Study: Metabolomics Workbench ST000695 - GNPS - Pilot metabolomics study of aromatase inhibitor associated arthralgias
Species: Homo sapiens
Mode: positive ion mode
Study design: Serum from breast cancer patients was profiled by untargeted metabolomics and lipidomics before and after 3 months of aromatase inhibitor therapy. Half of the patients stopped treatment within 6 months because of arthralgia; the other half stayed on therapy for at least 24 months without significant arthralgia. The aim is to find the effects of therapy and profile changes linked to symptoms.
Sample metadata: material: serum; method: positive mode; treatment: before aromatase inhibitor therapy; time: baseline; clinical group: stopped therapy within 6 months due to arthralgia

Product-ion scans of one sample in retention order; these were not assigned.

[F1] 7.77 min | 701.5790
59.063/0.13; 184.072/0.06; 303.219/0.01; 701.575/1.00

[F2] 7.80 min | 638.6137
338.276/0.09; 339.287/0.10; 340.292/0.08; 341.296/0.06
603.523/1.00; 621.535/0.09; 638.606/0.16

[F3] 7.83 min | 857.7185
184.073/0.13; 799.663/1.00; 857.717/0.12

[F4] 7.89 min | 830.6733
184.073/0.19; 772.620/1.00; 830.664/0.98

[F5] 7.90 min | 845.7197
184.073/0.16; 787.665/1.00; 845.717/0.13

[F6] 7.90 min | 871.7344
184.074/0.15; 813.682/1.00; 871.734/0.13

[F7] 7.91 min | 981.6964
184.073/0.13; 787.666/1.00; 981.694/0.21

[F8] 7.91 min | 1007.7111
184.073/0.11; 813.682/1.00; 1007.709/0.22

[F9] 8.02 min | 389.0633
116.969/0.23; 195.036/1.00; 371.055/0.19; 389.064/0.06

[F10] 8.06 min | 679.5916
59.063/0.36; 679.594/1.00

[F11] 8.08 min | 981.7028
184.073/0.11; 787.664/1.00

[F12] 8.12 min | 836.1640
652.598/0.61; 653.605/0.06; 776.587/1.00; 777.595/0.11
836.163/0.06

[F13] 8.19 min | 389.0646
116.968/0.24; 195.036/1.00; 371.054/0.21; 389.065/0.07

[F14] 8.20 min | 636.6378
59.062/0.14; 264.259/0.06; 264.274/0.06; 337.271/0.08
339.284/0.02; 339.299/0.05; 554.456/0.05; 601.457/0.03
601.502/0.08; 601.522/0.26; 618.620/0.26; 619.517/0.05
619.613/0.04; 636.633/1.00

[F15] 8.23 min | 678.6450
59.064/0.08; 130.127/0.01; 370.359/0.03; 602.576/0.13
660.636/0.01; 661.439/0.02; 661.525/0.01; 661.561/0.04
678.651/1.00

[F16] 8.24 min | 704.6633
59.061/0.09; 184.073/0.11; 185.071/0.02; 185.083/0.01
262.259/0.02; 370.361/0.03; 628.579/0.01; 628.609/0.06
704.663/1.00

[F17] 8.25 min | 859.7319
184.073/0.15; 801.680/1.00; 859.724/0.14

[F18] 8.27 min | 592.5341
59.060/0.03; 59.065/0.12; 60.064/0.03; 60.073/0.01
62.058/0.01; 310.310/0.03; 428.009/0.05; 534.337/0.04
534.361/0.11; 575.311/0.08; 592.538/1.00

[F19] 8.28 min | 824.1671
184.073/0.04; 640.595/0.67; 641.606/0.08; 764.592/1.00
765.590/0.21; 824.162/0.12

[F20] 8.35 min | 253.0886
59.063/0.43; 116.968/0.65; 134.978/0.06; 195.036/1.00
253.090/0.10

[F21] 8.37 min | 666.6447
59.062/0.04; 263.253/0.01; 311.293/0.10; 337.276/0.01
369.345/0.08; 590.603/0.01; 630.611/0.04; 631.560/0.08
648.624/0.15; 649.310/0.01; 649.532/0.01; 649.573/0.03
664.498/0.01; 666.642/1.00

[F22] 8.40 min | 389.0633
116.968/0.25; 195.036/1.00; 371.054/0.18; 389.064/0.07

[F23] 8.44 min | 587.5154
59.063/0.79; 195.039/0.16; 552.506/0.25; 570.380/0.04
587.517/1.00

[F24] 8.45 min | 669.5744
59.063/0.39; 195.033/0.08; 283.257/0.03; 370.359/0.04
651.650/0.07; 669.572/1.00

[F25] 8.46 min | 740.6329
439.348/0.07; 453.353/0.05; 467.372/0.66; 495.401/0.06
551.505/0.28; 565.525/0.04; 599.519/0.04; 740.634/1.00

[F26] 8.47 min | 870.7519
59.063/0.03; 184.073/0.04; 614.626/0.02; 632.630/0.06
794.682/0.11; 812.613/0.34; 812.693/0.03; 870.742/1.00

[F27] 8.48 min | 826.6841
184.073/0.42; 654.608/0.13; 778.604/0.25; 815.695/1.00

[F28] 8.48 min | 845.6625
184.071/0.16; 195.035/0.09; 654.613/0.31; 778.602/0.33
778.654/0.08; 786.611/0.09; 787.608/1.00; 787.666/0.52
828.555/0.04; 837.683/0.62; 838.669/0.07; 845.673/0.86

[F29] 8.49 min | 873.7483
184.074/0.15; 815.700/1.00; 873.753/0.15

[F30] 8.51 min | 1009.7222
184.073/0.10; 815.700/1.00; 1009.730/0.23

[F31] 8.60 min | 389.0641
116.969/0.26; 195.036/1.00; 371.055/0.19; 389.065/0.07

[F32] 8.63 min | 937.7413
184.073/0.06; 879.698/1.00; 937.736/0.84

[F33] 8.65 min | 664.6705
59.063/0.11; 278.282/0.02; 279.290/0.02; 280.291/0.01
496.268/0.02; 608.393/0.03; 628.611/0.01; 628.633/0.02
629.525/0.02; 629.557/0.02; 646.634/0.16; 647.550/0.03
647.660/0.02; 664.670/1.00

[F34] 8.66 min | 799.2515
59.063/0.09; 184.073/0.07; 217.018/0.22; 411.050/0.35
587.046/0.08; 605.076/0.08; 759.586/0.02; 760.561/0.02
781.084/0.03; 781.556/0.02; 782.539/0.02; 799.248/1.00

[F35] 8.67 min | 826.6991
184.073/0.57; 195.034/0.31; 264.268/0.18; 628.631/0.08
628.656/0.08; 646.647/0.43; 654.597/0.07; 664.670/0.05
768.566/0.06; 778.608/0.24; 808.701/0.81; 813.659/0.05
815.696/1.00; 816.698/0.08

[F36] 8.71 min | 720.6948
59.063/0.09; 184.073/0.02; 369.347/0.03; 579.534/0.18
644.636/0.03; 662.665/0.01; 703.552/0.01; 720.696/1.00

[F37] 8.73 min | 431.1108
116.968/0.13; 195.035/0.54; 237.082/1.00

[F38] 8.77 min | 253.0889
59.063/0.47; 116.968/0.64; 134.978/0.05; 195.037/1.00
253.091/0.08

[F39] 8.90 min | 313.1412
59.067/0.07; 91.055/0.78; 149.023/1.00; 205.084/0.31
239.074/0.06; 294.940/0.04; 295.199/0.04; 296.209/0.11
313.139/0.08

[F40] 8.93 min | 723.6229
59.063/0.07; 580.366/0.13; 632.617/0.06; 650.641/0.08
663.444/0.06; 705.481/0.08; 706.502/1.00; 723.627/0.63

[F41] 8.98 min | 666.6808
59.064/0.12; 189.163/0.02; 217.105/0.03; 311.294/0.02
369.350/0.10; 369.372/0.01; 607.562/0.03; 631.567/0.09
648.644/0.03; 648.670/0.06; 649.311/0.02; 666.687/1.00

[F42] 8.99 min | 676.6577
264.267/0.19; 282.279/0.05; 292.298/0.12; 640.647/0.06
658.647/1.00; 674.618/0.11; 676.652/0.65

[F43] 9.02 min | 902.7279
59.061/0.06; 184.072/0.19; 195.035/0.26; 253.089/1.00
603.522/0.06; 708.679/0.04; 708.700/0.11; 719.632/0.12
843.623/0.24; 844.669/0.09

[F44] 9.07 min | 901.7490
59.064/0.04; 184.073/0.04; 195.036/0.04; 237.086/0.07
602.514/0.02; 604.558/0.02; 718.593/0.02; 718.624/0.02
824.604/0.04; 841.577/0.04; 841.627/0.02; 842.607/0.30
843.725/0.13; 901.754/1.00

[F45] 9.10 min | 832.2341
184.072/0.02; 221.083/0.03; 267.006/0.01; 281.048/0.06
299.064/0.02; 326.962/0.01; 341.017/0.02; 355.070/0.22
415.039/0.03; 429.091/0.03; 503.105/0.05; 577.129/0.03
600.500/0.02; 832.238/1.00

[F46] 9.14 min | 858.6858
116.968/0.02; 184.072/0.04; 195.036/0.37; 646.649/0.02
759.572/0.03; 763.504/0.04; 775.542/0.03; 793.560/0.02
800.649/0.02; 858.695/1.00

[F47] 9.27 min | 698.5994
360.352/0.10; 367.334/0.02; 369.351/0.18; 370.351/0.01
370.364/0.01; 425.326/0.02; 439.366/0.01; 453.383/0.02
481.421/0.02; 640.626/0.19; 647.599/0.01; 680.602/0.01
696.388/0.01; 698.600/1.00

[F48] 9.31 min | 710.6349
369.351/0.16; 409.334/0.05; 411.344/0.14; 437.361/0.17
439.373/0.03; 465.392/0.06; 523.476/0.06; 577.524/0.10
605.554/0.04; 669.241/0.09; 675.652/0.04; 692.645/0.05
692.689/0.11; 710.634/1.00

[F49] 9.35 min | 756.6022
184.073/0.03; 337.241/0.12; 355.255/0.03; 416.311/0.01
483.369/0.02; 696.585/0.28; 714.598/0.03; 721.606/0.03
756.605/1.00

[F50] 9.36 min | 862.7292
517.423/0.06; 543.441/0.06; 549.485/0.20; 563.467/1.00
565.480/0.75; 575.501/0.83; 577.517/0.58; 589.480/0.94
591.495/0.33; 603.536/0.12; 617.518/0.09; 680.622/0.11
802.566/0.06; 845.716/0.47

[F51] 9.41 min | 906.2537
184.073/0.01; 221.084/0.03; 281.052/0.03; 295.105/0.02
341.015/0.04; 355.070/0.11; 359.030/0.01; 400.987/0.01
415.038/0.01; 429.089/0.16; 503.105/0.02; 651.144/0.01
889.233/0.01; 906.256/1.00

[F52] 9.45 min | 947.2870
59.063/0.07; 59.085/0.01; 835.639/0.02; 928.885/0.01
947.293/1.00

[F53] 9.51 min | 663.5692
277.218/0.10; 295.224/0.30; 369.351/0.99; 495.264/0.09
551.314/0.08; 607.393/0.11; 663.562/1.00

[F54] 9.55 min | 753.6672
59.064/0.10; 362.288/0.01; 522.454/0.03; 694.530/0.01
695.524/0.01; 753.664/1.00

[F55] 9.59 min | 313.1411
91.056/0.92; 107.069/0.05; 149.023/0.75; 205.082/0.15
205.095/0.04; 205.102/0.04; 313.144/1.00

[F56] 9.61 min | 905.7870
59.063/0.08; 59.083/0.02; 184.073/0.04; 576.500/0.02
577.512/0.01; 606.511/0.01; 711.581/0.04; 845.598/0.02
902.816/0.01; 902.903/0.02; 905.790/1.00

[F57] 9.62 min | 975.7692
59.063/0.03; 184.072/0.01; 597.487/0.02; 781.545/0.16
781.584/0.05; 781.604/0.06; 835.663/0.04; 958.805/0.03
975.765/1.00

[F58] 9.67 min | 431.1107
116.968/0.14; 134.979/0.04; 195.036/0.58; 237.083/1.00
431.116/0.06

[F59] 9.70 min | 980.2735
221.083/0.03; 281.049/0.09; 295.099/0.02; 299.063/0.03
341.020/0.03; 355.070/0.12; 369.117/0.02; 429.087/0.12
503.115/0.10; 595.491/0.01; 786.604/0.07; 917.479/0.02
963.251/0.04; 980.275/1.00

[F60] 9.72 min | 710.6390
369.348/0.06; 369.364/0.06; 370.349/0.07; 413.384/0.06
669.239/0.21; 675.445/0.16; 692.643/0.06; 692.724/0.12
693.427/0.06; 693.464/0.05; 693.612/0.11; 693.661/0.06
693.690/0.05; 710.642/1.00

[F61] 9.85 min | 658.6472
227.204/0.01; 303.305/0.04; 321.322/0.15; 338.341/0.23
367.332/0.06; 367.353/0.04; 369.352/0.01; 593.392/0.07
640.647/0.07; 658.639/1.00

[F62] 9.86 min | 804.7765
505.425/0.22; 507.439/0.34; 509.457/0.16; 522.521/0.47
531.438/0.18; 533.463/0.26; 540.538/0.14; 545.453/0.16
547.470/0.37; 559.478/0.18; 575.502/0.44; 603.531/0.25
786.772/0.23; 804.772/1.00

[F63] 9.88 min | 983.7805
59.062/0.06; 184.072/0.02; 195.037/0.03; 789.613/0.11
797.684/0.01; 898.714/0.05; 900.716/0.02; 901.706/0.12
923.589/0.05; 923.705/0.06; 925.707/0.02; 939.721/0.02
980.607/0.03; 983.783/1.00

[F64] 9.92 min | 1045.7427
116.970/0.04; 195.036/0.86; 1045.736/1.00

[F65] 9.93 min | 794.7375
494.430/0.43; 495.436/0.68; 496.443/0.80; 497.445/0.69
520.441/0.76; 521.448/1.00; 522.458/0.48; 523.462/0.57
548.470/0.69; 549.476/0.92; 551.493/0.33; 576.505/0.47
577.509/0.73; 579.524/0.48

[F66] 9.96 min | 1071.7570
116.969/0.04; 195.035/0.76; 849.680/0.04; 1071.749/1.00

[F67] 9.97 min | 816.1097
184.073/1.00; 250.251/0.23; 516.514/0.49; 518.517/0.22
577.515/0.07; 746.512/0.05; 798.764/0.07

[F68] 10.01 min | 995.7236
195.036/1.00; 648.499/0.08; 649.516/0.20; 650.522/0.30
673.505/0.05; 698.528/0.05; 801.669/0.04; 949.722/0.07
978.764/0.06

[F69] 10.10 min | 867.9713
535.454/0.50; 552.508/0.30; 561.500/0.60; 563.781/0.40
565.784/0.20; 568.551/0.28; 570.575/0.32; 573.470/0.28
578.513/0.68; 579.518/0.57; 580.527/1.00; 593.505/0.29
595.468/0.33; 611.882/0.29

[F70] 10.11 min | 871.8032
571.473/0.12; 572.476/0.22; 573.488/0.59; 574.490/0.96
575.503/0.63; 576.505/1.00; 578.521/0.10; 597.487/0.41
598.491/0.81; 599.503/0.24; 600.506/0.54; 602.521/0.13
836.719/0.13; 854.730/0.92

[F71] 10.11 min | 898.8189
597.487/0.10; 598.490/0.35; 599.497/0.59; 600.506/0.80
601.510/1.00; 602.521/0.41; 603.525/0.47; 863.740/0.09
881.747/0.86; 895.885/0.04

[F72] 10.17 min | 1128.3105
221.084/0.03; 281.049/0.03; 295.105/0.01; 299.063/0.01
341.016/0.02; 355.071/0.10; 369.120/0.01; 415.035/0.01
429.090/0.10; 503.106/0.03; 577.125/0.02; 1111.267/0.01
1111.308/0.02; 1128.316/1.00

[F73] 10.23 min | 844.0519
184.076/0.33; 250.252/0.11; 537.487/0.13; 544.546/1.00
546.538/0.19; 546.572/0.13; 547.701/0.13; 548.577/0.16
564.560/0.10; 572.571/0.40; 577.507/0.26; 598.577/0.10
826.768/0.31; 826.827/0.16

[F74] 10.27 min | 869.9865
250.251/0.21; 265.264/0.21; 573.480/0.23; 596.481/0.32
598.578/0.64; 598.607/0.12; 604.544/0.08; 811.587/0.96
834.631/0.38; 852.816/1.00

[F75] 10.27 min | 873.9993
263.238/0.09; 573.488/0.35; 574.491/0.52; 575.502/0.75
576.505/1.00; 577.519/0.23; 578.521/0.36; 599.502/0.60
600.506/0.89; 601.521/0.25; 602.521/0.46; 838.737/0.15
856.745/0.87; 870.967/0.08

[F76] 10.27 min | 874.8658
573.487/0.10; 574.492/0.34; 575.499/0.67; 576.505/0.97
577.509/1.00; 578.522/0.19; 579.525/0.21; 599.504/0.24
600.507/0.75; 601.510/0.86; 602.522/0.23; 603.525/0.28
839.738/0.09; 857.749/0.80

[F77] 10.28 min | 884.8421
264.268/0.10; 563.501/0.53; 575.503/0.09; 585.487/0.11
586.590/0.13; 587.500/0.19; 589.520/0.09; 597.490/0.08
599.503/0.14; 611.502/0.10; 625.517/0.08; 866.830/1.00
867.745/0.24; 877.724/0.10

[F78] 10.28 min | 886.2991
264.267/0.07; 265.269/0.06; 563.495/0.15; 564.502/0.14
580.826/0.06; 581.833/0.66; 587.493/0.06; 587.599/0.06
599.504/0.10; 613.888/0.36; 614.902/0.05; 867.833/0.60
868.731/0.07; 886.292/1.00

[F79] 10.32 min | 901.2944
576.505/0.11; 577.512/0.12; 596.857/0.31; 597.862/0.17
599.500/0.19; 600.506/0.64; 601.511/0.95; 602.520/0.85
603.525/1.00; 604.535/0.23; 605.539/0.22; 612.884/0.16
627.522/0.15; 883.764/0.64

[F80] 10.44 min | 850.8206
549.487/0.15; 550.491/0.40; 551.497/0.51; 552.507/0.38
553.509/0.38; 575.503/0.22; 576.507/0.82; 577.511/1.00
578.522/0.24; 579.525/0.28; 604.536/0.08; 605.540/0.11
833.751/0.05

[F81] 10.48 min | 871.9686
250.252/0.10; 252.268/0.11; 572.574/1.00; 574.489/0.19
574.588/0.41; 574.617/0.06; 575.503/0.07; 598.477/0.14
598.580/0.22; 600.601/0.24; 813.623/0.17; 813.673/0.13
854.831/0.28; 854.855/0.13

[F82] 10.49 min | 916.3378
610.869/0.06; 611.877/0.65; 612.883/0.59; 613.889/0.22
916.335/1.00

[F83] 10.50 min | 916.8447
59.064/0.29; 610.871/0.05; 611.877/0.58; 612.883/1.00
613.888/0.44

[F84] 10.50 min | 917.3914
611.878/0.10; 612.883/1.00; 613.891/0.64; 614.892/0.06

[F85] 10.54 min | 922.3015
577.528/0.01; 613.891/0.01; 614.887/0.01; 615.898/0.03
616.878/0.01; 616.898/0.03; 617.906/0.03; 623.520/0.01
633.856/0.01; 634.870/0.01; 905.363/0.01; 905.752/0.07
919.341/0.01; 922.300/1.00

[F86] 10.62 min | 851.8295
550.490/0.07; 551.502/0.51; 552.505/0.73; 577.517/0.70
578.520/1.00

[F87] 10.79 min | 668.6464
369.351/0.39; 370.355/1.00; 371.358/0.70

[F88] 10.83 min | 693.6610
369.351/0.76; 370.354/1.00

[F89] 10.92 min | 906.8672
577.516/0.17; 578.521/0.05; 579.531/0.07; 603.532/0.15
604.536/0.52; 605.543/0.80; 606.553/0.83; 607.557/1.00
608.568/0.06; 609.570/0.06; 632.567/0.06; 633.578/0.19
889.812/0.05

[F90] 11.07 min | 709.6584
59.062/0.35; 195.036/0.02; 709.658/1.00

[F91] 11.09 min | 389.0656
116.967/0.26; 195.036/1.00; 371.054/0.21; 389.065/0.08
